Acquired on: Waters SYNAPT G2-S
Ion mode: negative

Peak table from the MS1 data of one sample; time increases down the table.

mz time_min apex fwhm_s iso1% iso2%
779.255 4.57 7.0e4 17 - -
757.274 4.57 4.9e4 29 36 -
485.157 4.57 3.2e4 12 - -
637.281 4.57 1.8e4 22 - -
445.072 4.57 1.6e4 32 - -
361.144 4.57 1.2e4 13 - -
744.298 4.57 1.0e4 20 - -
801.236 4.57 9.8e3 22 37 -
810.183 4.57 9.4e3 22 - -
765.276 4.57 8.8e3 17 35 -
795.224 4.57 6.4e3 32 - -
285.130 4.57 3.4e3 20 - -
385.163 4.57 3.4e3 20 25 -
411.122 4.65 2.3e6 12 17 -
175.024 4.65 5.9e5 12 5 1
397.144 4.65 3.6e5 17 17 -
823.247 4.65 2.0e5 12 - -
845.228 4.65 1.9e5 12 36 11
113.024 4.65 1.4e5 12 5 -
809.268 4.65 7.7e4 12 39 10
193.034 4.65 6.9e4 17 6 -
831.249 4.65 3.6e4 17 39 12
235.095 4.65 3.4e4 12 14 -
511.044 4.65 2.5e4 17 33 12
191.106 4.65 2.2e4 17 10 -
825.253 4.65 1.9e4 12 - -
221.116 4.65 1.4e4 17 - -
257.077 4.65 1.2e4 17 14 -
817.271 4.65 9.3e3 22 - -
497.066 4.65 8.4e3 22 - -
103.003 4.65 8.3e3 12 - -
189.091 4.65 4.8e3 17 10 -
361.181 4.65 4.5e3 25 - -
157.013 4.65 3.8e3 17 - -
245.137 4.65 3.7e3 17 - -
427.150 4.71 1.3e4 17 20 -
383.147 4.71 1.2e4 22 - -
217.016 4.71 1.0e4 17 - -
363.160 4.71 7.2e3 17 20 -
501.089 4.71 6.5e3 12 - -
616.266 4.71 6.0e3 22 34 -
385.143 4.71 3.9e3 44 - -
510.037 4.71 3.3e3 25 - -
283.115 4.71 2.6e3 37 - -
269.137 4.79 9.0e3 15 - -
267.120 4.79 4.4e3 12 - -
569.074 4.79 3.3e3 15 - -
521.176 4.79 2.9e3 24 - -
345.150 4.85 1.3e6 17 14 -
411.066 4.85 1.4e4 20 22 -
781.268 4.85 1.2e4 28 - -
414.139 4.85 1.1e4 12 23 -
481.121 4.85 7.0e3 12 - -
429.101 4.85 3.8e3 25 - -
444.064 4.85 3.7e3 25 - -
383.164 4.85 3.0e3 33 14 -
389.139 4.85 2.7e3 17 - -
549.106 4.85 2.6e3 15 - -
403.107 4.85 2.5e3 25 - -
490.068 4.85 2.5e3 33 - -
199.096 4.91 4.8e3 15 - -
393.232 4.91 4.0e3 15 - -
381.131 4.99 1.4e4 13 - -
409.107 4.99 1.1e4 20 - -
431.088 4.99 8.2e3 16 - -
395.127 4.99 5.2e3 15 - -
399.124 4.99 5.1e3 17 - -
493.126 5.05 1.1e4 13 - -
513.224 5.05 1.0e4 20 33 -
535.206 5.05 2.8e3 17 - -
343.081 5.13 3.6e4 16 - -
425.174 5.13 3.3e4 16 - -
433.200 5.13 1.4e4 16 22 -
185.117 5.13 4.8e3 16 - -
501.186 5.13 2.4e3 28 - -
243.122 5.19 3.5e4 16 12 -
265.103 5.19 1.6e4 16 - -
361.145 5.19 1.4e4 16 18 -
199.133 5.19 1.3e4 25 10 -
455.147 5.19 7.0e3 16 26 -
431.184 5.19 4.7e3 16 - -
397.144 5.26 9.1e4 12 18 -
419.125 5.26 1.8e4 12 - -
477.095 5.26 1.4e4 15 23 -
499.076 5.26 3.6e3 15 - -
155.107 5.26 3.3e3 20 - -
221.117 5.26 2.8e3 15 - -
411.195 5.26 2.6e3 15 - -
162.022 5.32 9.9e3 16 - -
448.154 5.38 1.3e4 12 - -
285.040 5.38 5.3e3 15 - -
385.181 5.38 3.8e3 20 - -
174.955 5.38 3.3e3 63 - -
405.169 5.46 2.0e4 16 19 -
273.168 5.46 5.5e3 16 - -
112.985 5.46 4.1e3 20 - -
383.164 5.46 3.2e3 16 - -
427.152 5.46 2.5e3 20 - -
199.096 5.52 8.1e3 25 11 -
409.180 5.52 5.6e3 25 - -
221.078 5.52 5.5e3 25 14 -
203.127 5.52 3.6e3 12 - -
543.270 5.60 7.5e4 17 - -
185.118 5.60 4.9e3 21 - -
361.145 5.60 3.7e3 17 - -
383.129 5.60 3.6e3 20 - -
439.153 5.65 1.8e5 13 - -
461.134 5.65 3.6e4 24 - -
407.186 5.65 7.8e3 25 - -
441.159 5.65 5.9e3 13 - -
339.103 5.65 3.5e3 32 - -
465.130 5.73 5.2e4 15 22 4
243.031 5.73 9.0e3 20 - -
377.176 5.73 6.9e3 24 - -
533.115 5.73 6.5e3 29 24 -
450.054 5.73 3.4e3 15 42 -
429.169 5.79 1.7e4 17 - -
383.165 5.79 1.5e4 29 - -
385.181 5.79 5.7e3 29 - -
213.021 5.79 4.4e3 20 - -
375.160 5.79 4.4e3 17 21 -
269.148 5.85 3.2e4 20 - -
450.169 5.85 2.5e4 24 - -
385.144 5.85 1.0e4 24 20 -
401.139 5.85 9.7e3 15 22 -
347.166 5.85 9.5e3 20 - -
423.121 5.85 3.4e3 20 - -
453.130 5.85 2.4e3 25 - -
283.115 5.93 4.4e4 13 - -
243.121 5.93 1.1e4 20 - -
419.126 5.93 3.2e3 24 - -
391.154 5.93 2.8e3 41 - -
265.104 5.93 2.4e3 24 - -
318.133 5.93 2.4e3 37 - -
397.144 5.99 1.5e6 13 17 2
795.289 5.99 1.3e6 17 - -
541.254 5.99 3.9e5 12 25 -
193.034 5.99 2.2e5 13 6 -
175.024 5.99 1.4e5 17 6 -
113.024 5.99 6.6e4 17 5 -
221.116 5.99 6.0e4 13 - -
387.160 5.99 4.3e4 17 19 -
177.127 5.99 3.6e4 22 - -
199.096 5.99 9.6e3 22 - -
159.117 5.99 8.3e3 25 - -
449.194 5.99 6.7e3 17 - -
245.137 5.99 5.3e3 29 - -
103.003 5.99 5.1e3 17 - -
409.141 5.99 4.4e3 29 - -
131.035 5.99 4.0e3 22 - -
537.223 5.99 3.6e3 24 - -
531.270 5.99 2.9e3 20 - -
765.276 5.99 2.6e3 37 - -
157.014 5.99 2.5e3 17 - -
461.195 5.99 2.4e3 17 - -
317.120 6.07 5.8e4 17 - -
445.200 6.07 4.8e4 17 22 -
309.130 6.07 1.6e4 20 - -
448.153 6.07 1.1e4 29 29 -
413.137 6.07 3.9e3 36 25 -
785.304 6.07 2.9e3 17 - -
429.131 6.07 2.8e3 22 - -
411.195 6.13 1.8e5 17 19 -
431.221 6.13 6.7e4 17 22 -
201.112 6.13 5.6e4 20 - -
345.150 6.13 3.7e4 20 - -
439.153 6.13 2.5e4 13 - -
361.145 6.13 1.7e4 29 - -
246.072 6.13 1.6e4 24 24 -
223.094 6.13 1.4e4 20 - -
479.182 6.13 1.2e4 20 - -
407.185 6.13 9.0e3 17 - -
453.167 6.13 8.5e3 17 19 -
403.154 6.13 7.4e3 25 - -
445.164 6.13 6.2e3 20 - -
499.207 6.13 4.9e3 17 - -
425.137 6.13 4.2e3 17 - -
185.117 6.13 3.0e3 20 - -
247.072 6.13 2.4e3 24 - -
539.238 6.21 1.2e6 12 26 -
431.184 6.21 7.9e4 16 19 -
289.102 6.21 3.3e4 16 - -
383.147 6.21 3.2e4 12 22 -
607.223 6.21 1.6e4 20 - -
387.196 6.21 1.0e4 16 - -
489.188 6.21 9.4e3 37 - -
447.214 6.21 3.6e3 37 - -
409.179 6.21 2.6e3 29 - -
425.174 6.27 2.7e4 17 23 -
509.266 6.27 2.4e4 21 27 -
267.120 6.27 2.3e4 17 - -
548.296 6.27 2.2e4 17 - -
395.128 6.27 2.0e4 20 - -
530.153 6.27 7.9e3 29 - -
363.160 6.27 7.2e3 17 - -
213.148 6.27 4.8e3 17 - -
293.147 6.27 4.4e3 37 - -
287.146 6.27 3.5e3 41 - -
475.209 6.27 3.4e3 46 36 -
541.254 6.33 1.2e6 16 - -
433.200 6.33 1.9e5 21 18 3
543.260 6.33 5.2e4 16 - -
525.260 6.33 4.1e4 16 28 -
213.111 6.33 2.8e4 16 - -
455.182 6.33 2.0e4 24 - -
273.167 6.33 1.5e4 21 - -
483.250 6.33 7.7e3 17 - -
183.101 6.33 4.7e3 46 - -
538.224 6.33 3.6e3 29 - -
467.056 6.33 2.9e3 21 - -
473.193 6.33 2.5e3 53 - -
352.081 6.41 1.7e6 13 15 -
272.126 6.41 3.8e5 13 15 -
462.168 6.41 1.8e5 29 22 4
235.095 6.41 4.6e4 38 - -
479.219 6.41 3.2e4 25 - -
511.244 6.41 1.7e4 25 - -
319.135 6.41 1.3e4 21 - -
283.163 6.41 9.8e3 17 - -
507.198 6.41 7.5e3 21 - -
155.107 6.41 5.7e3 21 - -
271.118 6.41 5.2e3 24 - -
359.165 6.41 5.0e3 21 - -
295.162 6.41 4.8e3 25 - -
469.162 6.41 4.6e3 21 - -
415.226 6.41 3.9e3 17 - -
405.169 6.41 3.9e3 29 25 -
371.165 6.41 3.8e3 34 - -
373.144 6.41 3.2e3 29 - -
276.123 6.41 3.2e3 33 - -
497.192 6.41 2.6e3 29 - -
481.235 6.47 2.7e5 13 22 -
341.119 6.47 7.7e4 17 16 -
366.096 6.47 2.9e4 12 19 -
464.293 6.47 2.7e4 24 - -
685.255 6.47 2.2e4 17 - -
165.091 6.47 2.0e4 17 - -
409.104 6.47 1.2e4 21 - -
477.225 6.47 8.5e3 17 - -
269.136 6.47 7.1e3 17 - -
528.253 6.56 7.0e4 13 31 10
167.107 6.56 3.9e4 22 - -
329.156 6.56 3.5e4 29 19 -
429.169 6.56 2.9e4 13 20 -
411.120 6.56 2.0e4 25 19 -
385.162 6.56 1.8e4 25 - -
225.111 6.56 8.1e3 17 - -
403.190 6.56 5.8e3 29 22 -
417.169 6.56 5.6e3 17 - -
290.139 6.56 5.5e3 17 - -
477.204 6.56 4.7e3 29 - -
485.229 6.56 4.0e3 17 - -
463.246 6.56 4.0e3 17 - -
377.211 6.56 3.9e3 17 - -
451.151 6.56 3.8e3 25 - -
415.154 6.56 3.3e3 33 - -
401.174 6.56 2.8e3 45 - -
385.181 6.56 2.7e3 21 - -
503.239 6.56 2.6e3 38 28 -
343.134 6.61 2.7e5 21 15 -
411.195 6.61 1.9e5 17 19 -
389.175 6.61 1.2e5 17 16 -
327.140 6.61 8.1e4 13 - -
429.205 6.61 4.8e4 17 21 -
687.270 6.61 4.0e4 21 33 -
709.252 6.61 3.8e4 21 37 -
523.244 6.61 3.6e4 17 28 -
224.060 6.61 1.6e4 63 20 -
443.184 6.61 1.6e4 17 37 -
413.174 6.61 1.4e4 38 20 -
427.153 6.61 1.1e4 38 28 -
505.255 6.61 1.0e4 17 27 -
369.168 6.61 9.8e3 21 - -
271.152 6.61 7.7e3 29 - -
581.247 6.61 6.5e3 13 - -
479.181 6.61 6.0e3 21 - -
567.268 6.61 5.6e3 24 - -
557.285 6.61 5.4e3 16 - -
443.057 6.61 4.6e3 21 - -
387.233 6.61 4.4e3 22 - -
365.119 6.61 3.9e3 21 - -
313.161 6.61 3.3e3 17 - -
640.320 6.61 2.8e3 21 - -
543.198 6.70 2.6e6 16 24 -
611.183 6.70 5.2e4 29 - -
300.123 6.70 2.1e4 16 16 -
331.135 6.70 1.2e4 21 - -
643.356 6.70 9.8e3 16 33 -
270.111 6.70 8.7e3 29 - -
305.157 6.70 3.9e3 29 - -
495.249 6.70 3.4e3 17 - -
215.127 6.70 3.0e3 24 - -
367.207 6.70 3.0e3 16 - -
315.177 6.70 2.7e3 25 - -
351.158 6.70 2.4e3 50 - -
526.237 6.76 6.3e4 16 29 -
427.190 6.76 5.4e4 12 22 -
525.259 6.76 3.0e4 17 - -
415.190 6.76 2.9e4 29 20 -
583.300 6.76 1.8e4 17 - -
532.302 6.76 1.5e4 25 - -
527.274 6.76 1.2e4 17 - -
227.127 6.76 9.1e3 17 - -
249.110 6.76 8.7e3 17 - -
405.206 6.76 5.0e3 24 22 -
162.022 6.76 4.2e3 29 - -
495.175 6.76 3.8e3 25 - -
435.216 6.82 1.6e5 16 19 -
511.245 6.82 2.7e4 16 - -
441.168 6.82 1.8e4 21 - -
457.198 6.82 1.8e4 16 20 -
413.211 6.82 1.6e4 24 24 -
459.215 6.82 1.0e4 16 25 -
592.337 6.82 8.0e3 29 - -
515.276 6.82 5.1e3 16 - -
437.172 6.82 3.6e3 29 - -
348.177 6.82 2.7e3 34 - -
211.132 6.82 2.6e3 25 - -
331.172 6.90 2.7e5 17 - -
567.305 6.90 4.8e4 13 - -
509.265 6.90 2.1e4 17 - -
367.134 6.90 1.7e4 16 - -
557.176 6.90 1.2e4 17 29 -
477.225 6.90 1.1e4 25 - -
302.139 6.90 1.0e4 17 - -
473.233 6.90 5.1e3 17 - -
191.106 6.90 3.5e3 12 - -
407.273 6.90 2.6e3 13 - -
312.124 6.96 5.3e5 33 - -
543.197 6.96 5.1e5 17 23 -
429.169 6.96 1.3e5 17 - -
461.230 6.96 4.4e4 17 24 70
497.266 6.96 1.4e4 17 - -
511.208 6.96 9.6e3 17 - -
253.142 6.96 8.5e3 17 - -
238.075 6.96 8.3e3 22 27 -
641.339 6.96 6.2e3 33 - -
483.212 6.96 5.4e3 20 - -
495.214 6.96 3.1e3 17 - -
287.608 6.96 2.8e3 20 49 -
379.134 7.04 1.8e5 17 17 -
528.253 7.04 7.6e4 13 28 9
447.119 7.04 3.4e4 17 - -
297.178 7.04 1.8e4 20 - -
391.190 7.04 1.1e4 17 19 -
203.106 7.04 8.4e3 12 - -
511.280 7.04 6.5e3 22 - -
245.064 7.04 4.9e3 21 29 -
509.227 7.04 4.6e3 24 33 -
475.209 7.04 4.2e3 17 - -
551.238 7.04 3.5e3 22 - -
319.171 7.04 3.3e3 22 - -
465.240 7.10 3.5e5 12 23 -
417.205 7.10 2.7e5 17 17 -
345.150 7.10 9.4e4 13 16 -
465.129 7.10 5.0e4 22 - -
627.361 7.10 4.0e4 22 - -
439.187 7.10 1.9e4 17 21 -
369.149 7.10 1.8e4 21 - -
533.225 7.10 1.6e4 21 28 -
413.136 7.10 1.4e4 13 - -
169.122 7.10 1.4e4 17 - -
397.143 7.10 9.8e3 21 - -
625.343 7.10 9.4e3 21 - -
463.245 7.10 3.8e3 24 - -
611.331 7.10 3.4e3 41 - -
421.218 7.10 2.8e3 25 - -
455.220 7.10 2.6e3 36 - -
455.182 7.18 1.9e5 16 - -
378.094 7.18 1.2e5 16 - -
487.244 7.18 2.4e4 16 26 -
298.140 7.18 2.1e4 25 - -
389.174 7.18 1.1e4 16 - -
499.281 7.18 6.0e3 20 - -
353.227 7.18 3.5e3 20 - -
343.171 7.18 3.3e3 16 - -
414.214 7.18 3.2e3 37 - -
763.298 7.24 6.7e6 12 - -
381.149 7.24 4.7e6 12 20 -
193.033 7.24 7.6e5 17 5 -
175.023 7.24 5.0e5 17 5 1
113.024 7.24 3.7e5 17 4 -
205.121 7.24 1.8e5 12 - -
369.167 7.24 8.0e4 17 - -
161.132 7.24 4.2e4 12 - -
482.072 7.24 3.3e4 12 28 -
131.034 7.24 2.6e4 12 - -
471.232 7.24 2.6e4 20 - -
103.003 7.24 1.9e4 17 - -
157.013 7.24 1.3e4 12 - -
133.013 7.24 1.1e4 17 - -
101.024 7.24 7.2e3 34 - -
371.165 7.24 6.3e3 16 16 -
607.334 7.24 5.4e3 20 37 -
129.019 7.24 3.7e3 20 - -
753.318 7.24 3.6e3 20 - -
817.211 7.24 3.5e3 12 - -
304.153 7.24 3.1e3 17 - -
117.019 7.24 3.0e3 24 - -
785.279 7.30 2.2e5 16 35 9
